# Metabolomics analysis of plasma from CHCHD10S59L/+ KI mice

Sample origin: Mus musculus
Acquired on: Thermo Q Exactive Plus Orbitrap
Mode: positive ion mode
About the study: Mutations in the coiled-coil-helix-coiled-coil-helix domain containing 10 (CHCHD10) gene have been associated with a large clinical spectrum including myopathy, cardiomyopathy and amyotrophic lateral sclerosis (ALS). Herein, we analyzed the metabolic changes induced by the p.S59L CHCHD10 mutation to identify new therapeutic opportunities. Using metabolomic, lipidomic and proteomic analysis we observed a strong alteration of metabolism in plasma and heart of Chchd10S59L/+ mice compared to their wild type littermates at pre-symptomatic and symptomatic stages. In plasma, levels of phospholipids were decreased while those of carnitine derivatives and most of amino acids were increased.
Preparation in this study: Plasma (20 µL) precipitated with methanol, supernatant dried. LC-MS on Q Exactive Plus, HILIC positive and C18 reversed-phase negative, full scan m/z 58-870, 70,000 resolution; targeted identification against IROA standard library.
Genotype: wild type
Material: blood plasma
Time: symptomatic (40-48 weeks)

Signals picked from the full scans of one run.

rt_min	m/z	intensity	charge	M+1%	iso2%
7.28	816.577	2.6e7	1	49	13
7.28	770.512	2.8e6	1	47	-
7.28	800.582	2.3e7	1	48	24
7.30	798.568	9.1e6	1	52	-
7.30	814.562	8.0e6	1	49	-
7.30	730.541	4.9e6	1	50	-
7.30	734.571	3.1e7	1	44	10
7.32	796.554	3.4e6	-	-	-
7.33	828.542	3.0e6	1	47	-
7.38	788.546	4.7e7	1	48	13
7.38	772.551	3.9e7	1	45	-
7.38	826.502	4.6e6	1	47	16
7.38	810.505	3.4e6	1	42	-
7.42	150.113	2.1e7	1	7	-
7.46	775.570	4.5e6	-	-	-
7.46	378.782	3.9e6	2	48	-
7.48	818.593	1.0e7	1	47	13
7.50	120.102	6.4e6	1	6	-
7.57	72.082	3.5e7	1	0	-
7.58	118.087	3.5e7	1	6	1
7.62	790.562	2.4e7	1	47	13
7.62	828.514	2.8e6	1	47	18
7.72	159.077	2.7e6	1	7	-
7.80	708.483	2.8e6	1	41	10
7.98	678.473	1.0e7	1	39	-
7.99	680.452	6.3e6	1	36	9
8.01	676.457	3.6e6	1	36	-
8.02	232.155	4.3e6	1	12	1
8.02	116.071	2.7e6	-	-	-
8.02	104.108	2.5e8	-	-	-
8.03	118.087	2.7e6	-	-	-
8.08	60.082	3.0e6	-	-	-
8.08	104.108	7.0e8	1	0	-
8.08	105.111	4.0e7	1	0	-
8.12	104.097	4.7e6	-	-	-
8.15	694.468	2.9e6	1	45	10
8.18	650.441	2.7e7	1	38	-
8.18	662.441	5.6e6	1	38	-
8.18	664.456	5.0e6	1	33	8
8.18	672.424	2.8e6	1	36	-
8.34	666.436	6.6e6	1	35	8
8.37	811.672	7.6e6	1	55	-
8.37	813.687	7.5e6	1	50	14
8.39	646.410	3.2e6	1	35	-
8.40	636.425	1.0e7	1	34	8
8.48	785.656	3.8e6	-	-	-
8.48	652.421	2.7e6	1	37	8
8.49	102.056	3.0e6	1	5	-
8.50	160.134	6.8e7	1	9	-
8.50	120.066	8.4e6	-	-	-
8.50	74.061	3.7e6	1	4	-
8.51	660.426	4.1e6	1	40	9
8.53	632.394	3.3e6	1	36	-
8.57	137.071	1.7e7	1	8	1
8.60	676.421	6.3e6	1	39	-
8.64	622.410	2.8e6	1	40	-
8.64	646.410	4.5e6	1	36	-
8.69	130.087	1.5e7	1	7	-
8.70	525.192	2.6e6	1	25	4
8.72	218.139	7.5e6	1	11	-
8.75	620.394	3.6e6	1	34	-
8.80	703.577	2.6e7	1	43	10
8.81	638.405	4.7e6	1	37	8
8.83	701.561	1.1e7	1	42	-
8.86	622.410	7.1e6	1	37	8
8.87	90.056	8.2e6	1	4	1
8.88	606.378	6.5e6	1	32	-
8.93	116.071	1.2e8	1	6	-
8.93	70.066	2.3e7	1	0	-
8.95	620.394	3.1e6	1	33	-
9.00	106.051	3.5e6	1	4	-
9.00	610.373	1.1e7	1	33	6
9.05	638.441	3.3e6	1	32	7
9.07	594.378	1.6e7	1	32	6
9.07	624.389	3.0e6	1	33	8
9.09	157.098	7.1e6	1	8	1
9.12	132.066	7.2e6	1	6	-
9.15	608.467	3.0e6	1	36	9
9.15	190.083	5.7e6	1	6	1
9.18	552.404	3.3e6	1	32	6
9.22	72.082	3.4e6	1	5	-
9.23	118.087	2.7e7	1	6	-
9.24	606.451	2.8e6	1	35	-
9.25	596.357	1.3e7	1	30	6
9.26	550.388	4.6e6	1	31	6
9.27	538.388	3.2e6	1	27	6
9.28	568.341	1.8e7	1	33	6
9.30	580.435	4.4e6	1	34	7
9.32	148.061	3.9e6	1	5	-
9.35	544.341	2.8e7	1	31	-
9.37	525.375	4.8e7	-	-	-
9.37	562.328	6.1e6	1	30	7
9.38	524.372	1.6e8	-	-	-
9.38	546.356	1.3e7	1	30	3
9.38	526.378	8.3e6	1	15	2
9.38	184.074	5.4e6	1	5	-
9.40	578.419	5.4e6	1	32	7
9.43	523.360	2.6e7	-	-	-
9.43	90.056	6.9e6	1	3	-
9.44	560.313	4.5e6	1	27	5
9.44	522.357	9.3e7	-	-	-
9.44	542.325	2.6e6	1	32	-
9.48	552.403	3.2e7	1	31	7
9.48	146.118	1.4e7	1	8	-
9.48	510.357	5.0e6	1	30	5
9.48	480.346	3.1e6	1	28	-
9.50	85.029	2.7e6	1	6	-
9.50	204.124	3.3e8	1	10	1
9.51	85.029	2.9e6	-	-	-
9.53	430.127	1.3e7	1	23	33
9.53	558.297	4.2e6	1	30	10
9.54	542.323	4.1e6	1	30	-
9.54	520.341	1.6e8	1	29	5
9.54	572.372	2.6e6	1	33	-
9.55	550.388	3.7e7	1	31	-
9.56	130.087	6.1e6	-	-	-
9.57	538.388	2.2e7	1	32	6
9.57	606.297	3.1e6	1	35	9
9.57	590.323	2.9e6	1	32	-
9.59	568.341	1.3e8	1	33	6
9.59	518.323	6.5e6	1	26	-
9.59	496.341	3.9e8	1	27	5
9.59	184.074	1.4e7	1	6	-
9.59	534.297	6.0e6	1	29	8
9.61	627.411	1.3e7	1	31	7
9.61	699.412	3.0e6	1	36	14
9.63	90.056	4.0e6	1	4	-
9.63	263.147	3.0e6	1	9	-
9.63	132.077	1.7e8	1	5	-
9.64	655.442	1.8e7	1	38	9
9.64	548.373	8.6e6	1	33	-
9.64	675.411	5.5e6	1	45	15
9.65	545.344	4.5e7	-	-	-
9.65	104.107	4.1e6	-	-	-
9.67	544.341	1.4e8	-	-	-
9.67	524.372	7.7e8	1	29	5
9.67	535.858	3.6e6	2	43	-
9.68	546.356	4.3e7	1	31	-
9.68	562.328	9.3e6	1	28	-
9.68	494.325	9.6e6	1	28	-
9.68	592.347	2.6e6	1	38	24
9.69	535.357	4.7e6	-	-	-
9.69	104.108	1.1e7	-	-	-
9.69	151.036	1.1e7	-	-	-
9.71	534.345	2.7e6	2	55	-
9.71	104.071	3.7e6	-	-	-
9.72	118.087	3.0e6	-	-	-
9.73	522.356	5.9e8	1	29	-
9.73	533.341	5.7e6	2	58	-
9.73	590.332	2.8e6	1	47	-
9.75	542.325	1.4e7	1	33	-
9.75	560.313	8.0e6	-	-	-
9.77	116.071	2.7e6	-	-	-
9.77	510.357	3.8e7	1	28	5
9.80	147.077	5.6e7	1	6	1
9.80	130.050	3.0e7	1	5	1
9.80	84.045	5.1e6	1	5	-
9.81	531.325	4.4e6	2	72	-
9.82	558.297	1.3e7	1	28	6
9.82	104.108	8.6e6	-	-	-
9.82	524.373	6.0e6	1	29	-
9.83	520.340	7.0e8	1	29	5
9.83	508.341	5.8e6	1	29	-
9.84	104.107	5.6e6	-	-	-
9.84	519.326	4.8e6	2	50	-
9.86	150.113	5.5e6	-	-	-
9.87	507.826	3.4e6	-	-	-
9.88	496.341	1.5e9	1	27	5
9.88	184.074	9.0e6	1	7	-
9.88	478.331	3.3e6	-	-	-
9.89	507.325	5.4e6	1	30	-
9.91	754.993	3.4e6	2	78	-
9.92	518.324	1.5e7	-	-	-
9.92	534.297	8.7e6	1	28	8
9.92	104.108	6.6e6	-	-	-
9.93	497.160	2.7e6	1	24	-
9.95	510.393	4.1e6	1	30	6
9.96	516.307	4.7e6	1	27	-
9.97	494.325	1.1e8	1	26	-
9.98	532.281	4.1e6	1	27	-
9.98	584.336	2.9e6	1	35	9
9.99	482.326	1.7e7	1	26	4
10.01	508.377	8.9e6	1	31	4
10.06	540.367	2.6e6	1	32	5
10.08	116.071	2.8e6	-	-	-
10.09	132.077	3.0e6	-	-	-
10.09	534.320	2.9e6	1	33	-
10.10	163.110	2.9e6	-	-	-
10.10	162.113	7.8e8	1	7	1
10.10	102.092	3.2e6	-	-	-
10.11	58.066	3.2e6	1	5	-
10.12	468.310	1.3e7	1	25	5
10.12	560.336	3.9e6	1	36	-
10.13	58.066	3.1e6	-	-	-
10.13	116.071	2.9e6	-	-	-
10.14	279.192	5.1e6	-	-	-
10.15	538.352	3.0e6	1	30	-
10.16	482.362	1.6e7	1	27	4
10.18	118.087	7.0e8	1	6	-
10.18	158.118	1.2e8	1	9	-
